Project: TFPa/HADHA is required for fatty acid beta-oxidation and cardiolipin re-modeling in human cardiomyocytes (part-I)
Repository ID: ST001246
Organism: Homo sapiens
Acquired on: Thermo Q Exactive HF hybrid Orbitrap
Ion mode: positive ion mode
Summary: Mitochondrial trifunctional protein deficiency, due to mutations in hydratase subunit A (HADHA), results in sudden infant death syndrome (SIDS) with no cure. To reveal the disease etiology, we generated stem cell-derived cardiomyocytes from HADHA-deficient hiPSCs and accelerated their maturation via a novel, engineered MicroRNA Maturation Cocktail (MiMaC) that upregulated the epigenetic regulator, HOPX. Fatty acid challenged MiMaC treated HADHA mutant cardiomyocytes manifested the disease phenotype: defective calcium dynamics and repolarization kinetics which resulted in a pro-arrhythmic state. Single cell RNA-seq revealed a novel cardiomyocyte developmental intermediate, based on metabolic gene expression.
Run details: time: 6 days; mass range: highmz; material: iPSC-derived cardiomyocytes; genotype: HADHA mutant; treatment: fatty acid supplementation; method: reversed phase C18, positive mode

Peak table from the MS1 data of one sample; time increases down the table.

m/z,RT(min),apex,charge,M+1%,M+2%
1519.0480,0.63,2.1e5,1,98,48
1547.0791,0.63,3.8e4,1,93,50
1299.6346,3.32,1.8e5,1,32,-
1401.6367,3.33,1.1e5,-,-,-
1402.1400,3.33,7.2e4,-,-,-
1375.5883,3.33,6.7e4,-,-,-
1797.2164,3.33,2.8e5,2,149,-
1374.6076,3.33,2.7e5,-,-,-
1823.6804,3.33,2.3e5,-,-,-
1382.0965,3.33,2.1e5,-,-,-
1407.9881,3.33,1.7e5,-,-,-
1495.9194,3.33,1.6e5,-,-,-
1375.1061,3.33,1.4e5,-,-,-
1392.5166,3.33,1.3e5,-,-,-
1393.6244,3.33,9.1e4,-,-,-
1813.7656,3.34,3.7e5,-,-,-
1782.7303,3.34,3.5e5,-,-,-
1306.5495,3.34,3.3e5,-,-,-
1808.2644,3.34,2.9e5,-,-,-
1366.0979,3.34,2.6e5,2,146,-
1292.6710,3.34,1.7e5,1,108,-
1810.2715,3.34,1.0e5,-,-,-
1394.1292,3.35,2.8e5,1,51,-
1394.6306,3.35,2.2e5,-,-,-
1355.0378,3.35,1.9e5,2,153,-
1855.6811,3.35,7.0e4,-,-,-
1849.6667,3.36,3.9e5,1,160,-
1358.0098,3.36,3.3e5,-,-,-
1408.4919,3.36,3.1e5,-,-,-
1383.0910,3.36,3.1e5,-,-,-
1860.6917,3.36,2.8e5,-,-,-
1401.1371,3.36,2.3e5,-,-,-
1818.2675,3.36,2.1e5,-,-,-
1811.2462,3.36,1.6e5,2,138,-
1222.6999,3.36,1.6e5,1,44,-
1812.7402,3.36,1.5e5,-,-,-
1862.6796,3.36,1.4e5,-,-,-
1836.8110,3.36,1.3e5,-,-,-
1313.6096,3.76,1.3e5,1,86,41
1823.6727,3.76,1.1e5,1,115,79
